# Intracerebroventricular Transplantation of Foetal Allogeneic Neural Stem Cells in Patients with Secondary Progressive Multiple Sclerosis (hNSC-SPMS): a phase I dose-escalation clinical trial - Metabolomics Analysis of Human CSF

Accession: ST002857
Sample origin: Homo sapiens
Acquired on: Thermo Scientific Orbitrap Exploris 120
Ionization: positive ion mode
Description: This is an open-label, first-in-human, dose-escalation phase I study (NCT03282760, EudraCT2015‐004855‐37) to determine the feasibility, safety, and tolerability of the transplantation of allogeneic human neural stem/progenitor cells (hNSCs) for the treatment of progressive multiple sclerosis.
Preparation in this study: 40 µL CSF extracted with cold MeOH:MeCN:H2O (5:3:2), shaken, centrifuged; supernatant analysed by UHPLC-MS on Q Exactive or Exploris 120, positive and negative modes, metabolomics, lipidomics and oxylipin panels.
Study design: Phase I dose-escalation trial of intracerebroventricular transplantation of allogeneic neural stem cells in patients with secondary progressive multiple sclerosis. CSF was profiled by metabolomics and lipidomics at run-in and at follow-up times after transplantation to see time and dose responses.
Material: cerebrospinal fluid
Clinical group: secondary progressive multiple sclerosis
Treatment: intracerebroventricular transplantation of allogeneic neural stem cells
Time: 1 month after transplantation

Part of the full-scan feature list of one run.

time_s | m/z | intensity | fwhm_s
119 | 798.0308 | 2.2e5 | 7
119 | 365.2988 | 2.0e5 | 9
119 | 139.0754 | 1.9e5 | 2
119 | 420.2899 | 1.9e5 | 6
119 | 706.5843 | 1.7e5 | 7
119 | 786.0310 | 1.4e5 | 11
119 | 203.0855 | 1.4e5 | 2
119 | 702.2143 | 1.1e5 | 12
119 | 268.0631 | 1.0e5 | 1
119 | 362.2254 | 7.2e4 | 4
119 | 157.0131 | 7.2e4 | 2
119 | 538.1451 | 6.6e4 | 2
119 | 521.1183 | 6.4e4 | 3
119 | 183.0780 | 8.8e5 | 1
119 | 419.7567 | 7.6e5 | 7
119 | 812.5513 | 1.1e5 | 10
119 | 263.1254 | 1.1e5 | 2
119 | 187.1328 | 1.0e5 | 2
119 | 135.0029 | 6.6e4 | 6
119 | 230.2478 | 3.7e5 | 1
119 | 255.1202 | 3.7e5 | 1
119 | 301.2850 | 3.2e5 | 1
119 | 544.3400 | 1.6e5 | 10
119 | 393.2610 | 1.1e5 | 3
119 | 112.5195 | 1.1e5 | 2
119 | 787.5410 | 9.6e4 | 4
119 | 429.7503 | 8.7e4 | 5
119 | 745.5585 | 8.7e4 | 8
119 | 752.5769 | 8.7e4 | 2
119 | 414.2813 | 8.3e4 | 3
119 | 155.0703 | 7.3e4 | 2
119 | 239.1641 | 6.6e4 | 2
120 | 103.9555 | 9.6e5 | 2
120 | 161.0961 | 4.8e5 | 1
120 | 408.7590 | 2.0e5 | 6
120 | 799.5437 | 1.9e5 | 7
120 | 165.1274 | 1.8e5 | 1
120 | 99.0807 | 1.5e5 | 1
120 | 406.2511 | 1.5e5 | 7
120 | 770.0325 | 1.4e5 | 9
